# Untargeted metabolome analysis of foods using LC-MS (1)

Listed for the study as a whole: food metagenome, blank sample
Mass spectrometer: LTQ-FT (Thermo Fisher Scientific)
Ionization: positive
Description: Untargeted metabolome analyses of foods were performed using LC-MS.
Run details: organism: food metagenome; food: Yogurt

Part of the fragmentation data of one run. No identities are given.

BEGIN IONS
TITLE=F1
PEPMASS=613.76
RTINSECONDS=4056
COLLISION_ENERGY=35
237.084 178
277.154 215
395.121 370
422.284 389
440.306 999
441.312 176
483.479 258
500.261 130
504.020 246
524.264 668
551.562 274
560.645 504
595.289 660
596.344 269
END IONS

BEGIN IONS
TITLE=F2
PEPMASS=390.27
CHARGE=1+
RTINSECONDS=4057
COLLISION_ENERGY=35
115.152 86
138.892 46
254.783 54
323.118 123
337.201 52
339.242 90
341.333 999
348.818 41
355.224 745
359.054 288
372.701 590
END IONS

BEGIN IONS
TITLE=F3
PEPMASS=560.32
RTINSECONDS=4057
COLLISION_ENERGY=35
265.275 227
373.227 271
456.457 332
464.154 164
494.309 441
495.867 272
511.042 999
518.974 135
541.955 282
542.805 377
END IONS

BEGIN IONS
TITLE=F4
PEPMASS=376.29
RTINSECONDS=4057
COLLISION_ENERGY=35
114.093 102
166.851 120
249.082 114
291.008 97
296.799 288
313.387 98
324.831 294
326.886 756
329.884 182
335.054 320
341.122 999
344.960 100
359.233 108
361.222 103
END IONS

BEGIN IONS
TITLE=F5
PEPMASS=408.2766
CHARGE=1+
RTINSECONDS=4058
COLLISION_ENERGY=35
169.023 80
201.128 155
202.995 99
229.092 122
283.191 100
285.350 113
305.291 149
326.951 56
341.075 171
358.872 100
371.704 87
376.345 716
390.307 477
391.294 999
END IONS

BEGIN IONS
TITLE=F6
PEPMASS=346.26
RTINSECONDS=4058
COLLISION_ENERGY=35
185.003 146
235.171 228
239.240 209
242.987 141
249.158 182
275.233 549
289.139 219
292.926 404
297.168 188
299.926 217
310.075 319
315.126 304
328.329 713
329.186 999
END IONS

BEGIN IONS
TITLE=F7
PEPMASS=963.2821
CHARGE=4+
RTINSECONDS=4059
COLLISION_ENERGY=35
1854.433 282
1903.163 210
1946.132 216
1953.447 999
1962.682 426
1967.665 213
1974.686 262
1976.103 292
1981.850 307
1982.843 324
1988.898 430
1996.534 395
1997.782 401
1999.314 462
END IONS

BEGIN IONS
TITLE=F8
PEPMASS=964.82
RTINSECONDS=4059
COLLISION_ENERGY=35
489.843 864
576.296 465
596.393 184
666.479 404
742.697 118
743.459 163
831.710 751
854.134 832
918.982 568
920.629 181
934.794 303
935.557 999
END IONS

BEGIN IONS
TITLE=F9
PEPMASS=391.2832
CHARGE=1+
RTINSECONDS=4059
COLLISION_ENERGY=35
149.040 999
150.015 150
167.011 150
168.203 235
261.246 166
279.973 332
292.100 114
311.280 116
316.200 129
343.057 212
356.896 306
374.196 843
375.093 180
383.427 224
END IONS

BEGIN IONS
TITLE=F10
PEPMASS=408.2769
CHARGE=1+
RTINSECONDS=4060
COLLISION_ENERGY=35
118.967 130
206.158 138
240.954 202
245.276 228
265.309 452
285.133 563
337.350 822
341.348 226
343.094 349
359.107 499
367.129 306
372.426 123
390.300 999
391.192 903
END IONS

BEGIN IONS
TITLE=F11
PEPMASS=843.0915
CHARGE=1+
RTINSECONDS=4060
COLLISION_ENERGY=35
621.770 382
761.545 224
824.595 999
END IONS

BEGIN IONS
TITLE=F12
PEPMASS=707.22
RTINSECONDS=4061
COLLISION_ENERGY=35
364.277 133
365.327 999
457.483 356
490.463 406
549.069 82
601.292 193
681.977 132
688.395 235
END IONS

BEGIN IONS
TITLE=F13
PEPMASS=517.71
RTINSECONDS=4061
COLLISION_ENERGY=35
225.248 181
251.080 130
333.236 168
384.154 300
397.010 257
442.433 290
457.530 257
468.255 188
471.044 999
473.282 684
482.260 168
492.776 315
498.858 240
499.511 146
END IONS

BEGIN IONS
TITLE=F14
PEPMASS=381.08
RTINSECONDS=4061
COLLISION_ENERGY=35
237.150 390
267.192 182
269.098 463
278.196 145
293.358 155
335.309 406
345.369 176
356.317 739
362.187 699
363.312 999
END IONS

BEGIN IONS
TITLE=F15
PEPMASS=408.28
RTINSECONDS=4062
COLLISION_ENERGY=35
168.885 290
194.808 466
229.244 96
276.072 121
283.030 699
297.360 93
319.324 307
340.856 999
347.783 778
390.398 888
391.369 973
END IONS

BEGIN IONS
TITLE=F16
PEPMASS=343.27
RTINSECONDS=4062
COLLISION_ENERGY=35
307.219 53
325.244 999
END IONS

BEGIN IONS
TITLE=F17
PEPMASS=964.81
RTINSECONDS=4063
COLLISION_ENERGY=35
712.399 50
731.768 194
781.024 110
813.148 60
834.088 115
853.188 68
868.623 216
891.634 101
894.611 81
901.588 437
902.382 67
919.426 119
934.901 999
937.225 84
END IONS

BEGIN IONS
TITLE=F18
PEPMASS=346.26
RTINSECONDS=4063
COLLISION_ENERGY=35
193.125 562
211.049 191
213.108 192
214.129 168
228.182 214
235.207 204
271.222 674
296.689 438
297.297 161
301.215 225
315.124 200
328.248 999
329.113 737
336.928 435
END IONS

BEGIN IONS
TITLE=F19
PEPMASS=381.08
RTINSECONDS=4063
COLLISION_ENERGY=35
138.982 46
223.008 82
251.109 209
252.800 89
265.081 71
310.970 61
335.292 43
337.201 142
338.780 117
340.186 47
345.375 139
353.311 87
362.345 108
363.381 999
END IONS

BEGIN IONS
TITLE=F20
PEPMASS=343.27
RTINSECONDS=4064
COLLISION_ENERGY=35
240.296 62
325.267 999
END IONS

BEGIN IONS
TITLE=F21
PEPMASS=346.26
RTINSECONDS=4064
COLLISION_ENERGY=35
168.807 155
188.877 103
254.876 114
275.070 435
282.825 139
297.200 559
304.924 106
310.832 303
315.036 105
315.826 142
317.803 163
319.064 299
328.198 999
329.106 555
END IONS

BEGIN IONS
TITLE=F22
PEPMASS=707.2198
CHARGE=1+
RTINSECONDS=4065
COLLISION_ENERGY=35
365.395 999
565.400 95
619.535 165
632.481 131
688.254 241
END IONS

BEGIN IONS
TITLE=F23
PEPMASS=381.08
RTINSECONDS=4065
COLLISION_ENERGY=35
208.156 84
263.115 76
265.167 157
346.209 55
349.125 125
352.341 74
353.271 115
363.008 999
363.949 176
END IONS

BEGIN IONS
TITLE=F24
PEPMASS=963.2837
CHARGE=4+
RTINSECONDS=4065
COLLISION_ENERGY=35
1913.056 517
1917.481 185
1933.315 263
1944.444 361
1947.237 298
1951.073 327
1952.391 177
1955.223 217
1958.207 923
1966.892 279
1968.023 999
1975.438 263
1980.618 191
1985.754 197
END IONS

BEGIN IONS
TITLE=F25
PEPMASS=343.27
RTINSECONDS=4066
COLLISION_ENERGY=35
325.306 999
END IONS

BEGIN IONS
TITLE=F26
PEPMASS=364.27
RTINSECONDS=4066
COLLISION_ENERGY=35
137.118 119
155.031 80
241.113 103
275.331 104
295.253 49
305.078 849
328.749 150
330.396 143
334.203 83
344.257 45
344.902 114
346.214 730
347.266 999
END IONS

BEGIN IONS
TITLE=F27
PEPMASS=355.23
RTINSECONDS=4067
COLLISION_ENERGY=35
241.112 42
261.199 52
283.221 49
313.853 469
319.362 48
331.266 53
337.368 999
END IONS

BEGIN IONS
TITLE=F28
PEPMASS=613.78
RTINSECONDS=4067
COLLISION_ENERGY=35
353.383 171
383.145 661
415.458 193
416.335 296
482.171 305
483.577 177
528.163 600
564.366 319
567.005 264
569.272 999
577.815 618
579.642 255
594.830 413
596.248 213
END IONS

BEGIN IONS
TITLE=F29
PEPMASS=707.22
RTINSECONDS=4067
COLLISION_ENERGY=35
365.201 999
397.422 72
415.168 99
418.290 140
541.077 56
543.362 49
545.079 56
583.617 70
585.240 119
670.968 59
688.553 157
END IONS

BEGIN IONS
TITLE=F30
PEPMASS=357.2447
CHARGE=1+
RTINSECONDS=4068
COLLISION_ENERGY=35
315.899 59
321.238 93
339.169 999
END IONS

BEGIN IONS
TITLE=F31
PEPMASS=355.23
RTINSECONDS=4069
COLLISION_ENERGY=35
313.885 366
337.291 999
END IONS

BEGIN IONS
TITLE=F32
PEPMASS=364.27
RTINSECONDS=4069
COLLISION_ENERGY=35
156.914 160
169.090 119
203.232 458
215.083 120
237.102 140
244.004 145
259.226 103
299.114 106
305.143 891
307.199 99
333.327 197
346.694 999
347.362 599
350.016 289
END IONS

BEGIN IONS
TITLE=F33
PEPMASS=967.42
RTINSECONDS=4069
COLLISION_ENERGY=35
492.999 229
685.539 362
777.883 377
781.690 215
810.335 487
847.578 156
924.586 999
930.775 170
946.396 259
END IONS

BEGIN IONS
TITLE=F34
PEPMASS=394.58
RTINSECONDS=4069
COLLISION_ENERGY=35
189.035 50
232.945 56
307.370 44
350.023 43
353.217 153
376.243 207
377.356 999
END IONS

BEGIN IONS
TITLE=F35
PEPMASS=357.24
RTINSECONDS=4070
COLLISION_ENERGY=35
132.919 107
186.948 67
205.092 115
212.212 62
227.138 143
242.875 69
245.251 175
263.121 69
283.234 129
297.130 74
316.019 192
322.722 80
338.807 999
345.865 87
END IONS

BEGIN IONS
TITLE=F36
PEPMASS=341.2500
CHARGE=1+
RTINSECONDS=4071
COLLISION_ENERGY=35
305.350 56
323.247 999
END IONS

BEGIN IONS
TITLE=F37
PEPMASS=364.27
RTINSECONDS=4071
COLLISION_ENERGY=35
153.117 72
159.075 116
199.231 68
203.128 113
205.245 102
219.127 82
233.113 80
245.181 147
275.082 93
305.127 999
328.984 96
345.267 73
346.118 688
347.250 960
END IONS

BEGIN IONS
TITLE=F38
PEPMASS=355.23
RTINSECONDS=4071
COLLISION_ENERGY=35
163.205 45
235.107 43
313.869 544
319.324 59
331.770 50
337.255 999
END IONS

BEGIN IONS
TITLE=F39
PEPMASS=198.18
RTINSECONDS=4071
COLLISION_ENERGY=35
69.093 262
71.963 253
78.929 240
82.908 736
93.052 900
96.944 980
104.915 410
106.973 791
110.902 875
114.051 347
121.082 509
162.098 438
180.093 999
181.097 239
END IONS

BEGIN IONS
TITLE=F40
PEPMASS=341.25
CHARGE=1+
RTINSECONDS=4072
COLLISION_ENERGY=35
149.100 44
247.295 45
323.287 999
END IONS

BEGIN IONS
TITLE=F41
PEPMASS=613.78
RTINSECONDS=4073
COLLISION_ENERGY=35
362.245 168
381.157 152
415.448 140
516.246 169
525.125 268
527.468 248
535.865 251
548.788 101
573.220 176
575.783 229
578.078 152
582.722 196
595.392 999
596.548 310
END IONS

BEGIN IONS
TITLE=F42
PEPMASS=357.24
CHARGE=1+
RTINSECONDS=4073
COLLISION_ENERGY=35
321.170 141
339.331 999
END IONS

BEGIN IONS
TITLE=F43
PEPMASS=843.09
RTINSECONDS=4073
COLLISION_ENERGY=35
302.265 312
365.316 302
471.960 164
596.290 105
636.018 88
701.735 187
787.445 179
815.076 999
817.848 447
823.143 439
END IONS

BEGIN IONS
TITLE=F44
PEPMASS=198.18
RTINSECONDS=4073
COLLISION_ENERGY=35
66.995 163
80.975 224
82.959 999
86.087 153
95.020 269
96.964 604
99.972 353
106.919 480
111.018 535
120.979 305
155.985 133
156.934 182
163.145 384
180.097 592
END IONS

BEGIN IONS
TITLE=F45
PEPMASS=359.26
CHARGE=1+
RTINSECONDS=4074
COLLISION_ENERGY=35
238.989 57
251.247 110
323.280 328
326.977 55
341.212 999
END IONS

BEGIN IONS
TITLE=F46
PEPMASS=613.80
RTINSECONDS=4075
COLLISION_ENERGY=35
264.142 423
443.240 351
447.081 230
553.912 999
577.444 645
596.313 331
END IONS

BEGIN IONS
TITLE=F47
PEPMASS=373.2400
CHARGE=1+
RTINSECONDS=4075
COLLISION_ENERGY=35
138.903 66
155.100 51
173.024 52
249.019 67
255.078 65
260.261 46
301.117 52
324.316 90
331.940 64
337.332 166
351.184 82
355.149 999
357.089 59
364.064 74
END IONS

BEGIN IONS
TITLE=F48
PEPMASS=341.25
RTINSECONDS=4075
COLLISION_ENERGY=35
323.326 999
END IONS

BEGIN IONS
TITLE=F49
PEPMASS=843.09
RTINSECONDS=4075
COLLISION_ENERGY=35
325.054 194
371.118 283
451.499 208
459.544 610
524.297 554
754.635 441
779.510 226
794.542 999
805.891 511
807.610 456
825.138 639
END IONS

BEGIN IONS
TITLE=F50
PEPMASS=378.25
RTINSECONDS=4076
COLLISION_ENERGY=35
144.877 85
147.194 100
162.960 92
179.166 128
217.078 130
219.162 263
276.745 130
288.967 212
291.302 85
329.156 162
337.037 126
343.011 515
360.208 999
361.052 802
END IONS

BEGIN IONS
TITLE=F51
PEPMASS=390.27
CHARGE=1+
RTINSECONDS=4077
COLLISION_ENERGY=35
123.134 107
254.135 47
337.164 41
341.213 999
346.868 64
349.136 47
355.114 255
359.406 126
371.875 56
372.817 288
END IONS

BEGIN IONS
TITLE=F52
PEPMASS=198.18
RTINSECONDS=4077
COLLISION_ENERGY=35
86.002 331
93.085 385
94.979 497
97.076 719
99.932 397
107.033 717
111.084 578
113.991 557
120.896 999
122.995 278
125.005 215
128.143 575
179.966 873
181.115 341
END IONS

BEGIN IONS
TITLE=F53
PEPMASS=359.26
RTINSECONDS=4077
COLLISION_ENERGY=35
251.201 92
310.238 65
323.319 250
341.272 999
342.176 42
END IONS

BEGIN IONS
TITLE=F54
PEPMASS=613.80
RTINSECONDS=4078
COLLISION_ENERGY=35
315.265 238
396.239 203
455.286 325
465.090 180
485.558 227
495.171 311
513.990 198
517.294 173
520.283 244
532.420 183
555.020 398
577.319 333
593.295 563
595.911 999
END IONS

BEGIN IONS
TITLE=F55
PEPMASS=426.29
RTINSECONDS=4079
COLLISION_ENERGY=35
211.090 194
227.168 184
238.055 134
246.931 125
261.314 207
272.137 110
323.329 632
364.231 122
366.317 152
369.731 240
390.479 237
391.138 140
408.214 999
409.051 279
END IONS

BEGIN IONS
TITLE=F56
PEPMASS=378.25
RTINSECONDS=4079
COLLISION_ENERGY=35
124.935 225
137.110 121
144.914 521
154.951 289
162.969 197
289.139 302
294.997 120
296.856 155
321.355 265
329.216 331
343.184 220
359.276 126
360.334 999
361.173 791
END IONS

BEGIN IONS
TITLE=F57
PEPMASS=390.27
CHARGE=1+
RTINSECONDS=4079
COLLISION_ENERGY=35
161.188 48
208.776 49
312.969 41
327.288 72
341.275 999
355.161 666
359.200 255
373.010 359
END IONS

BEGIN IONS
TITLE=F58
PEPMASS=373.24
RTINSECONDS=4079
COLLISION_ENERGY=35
179.168 361
242.877 222
263.129 74
265.192 85
267.041 85
281.112 143
282.998 113
285.106 123
287.139 97
295.212 85
300.102 202
330.398 474
337.299 143
355.325 999
END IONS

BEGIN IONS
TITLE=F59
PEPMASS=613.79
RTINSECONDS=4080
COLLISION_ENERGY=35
278.979 167
284.826 160
327.081 123
355.005 70
377.020 151
397.323 177
425.382 309
430.274 87
515.301 101
553.488 430
556.218 92
578.119 121
587.713 162
595.237 999
END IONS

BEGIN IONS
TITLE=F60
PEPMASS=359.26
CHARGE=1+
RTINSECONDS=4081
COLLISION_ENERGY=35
251.253 150
310.245 54
313.369 42
323.354 178
341.297 999
END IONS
